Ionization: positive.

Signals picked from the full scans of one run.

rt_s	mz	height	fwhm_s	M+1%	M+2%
646	333.086	5.2e4	17	-	-
646	328.064	5.0e4	11	-	-
646	595.202	4.8e4	12	-	-
646	135.040	4.7e4	14	-	-
646	185.056	4.6e4	44	-	-
646	307.948	3.9e4	23	-	-
648	247.042	1.2e5	14	-	-
648	322.069	9.4e4	11	-	-
648	198.097	9.2e4	14	-	-
648	304.161	8.1e4	15	-	-
648	151.097	5.7e4	236	-	-
648	365.010	4.6e4	14	-	-
648	398.993	4.5e4	6	-	-
648	301.016	4.2e4	11	-	-
648	136.022	4.1e4	42	-	-
649	160.060	6.1e4	59	-	-
649	160.097	5.1e4	79	-	-
651	824.096	8.7e4	12	-	-
651	142.948	6.9e4	14	-	-
651	711.934	6.6e4	12	-	-
651	478.062	6.1e4	11	-	-
651	462.066	5.6e4	20	-	-
651	386.992	4.1e4	11	-	-
651	150.998	4.0e4	11	-	-
652	447.067	1.7e5	11	-	-
652	313.029	1.3e5	15	-	-
652	389.129	1.2e5	17	-	-
652	418.058	1.2e5	12	-	-
652	489.085	1.1e5	60	-	-
652	448.064	1.1e5	11	-	-
652	246.060	7.1e4	23	-	-
652	345.043	4.7e4	24	-	-
654	149.056	2.6e5	36	-	-
655	617.947	4.1e5	25	-	-
655	710.034	1.1e5	11	34	52
655	823.427	9.2e4	24	-	-
655	258.060	5.0e4	21	-	-
657	175.181	5.9e4	43	-	-
659	84.044	2.4e5	8	-	-
659	725.924	4.5e4	24	-	-
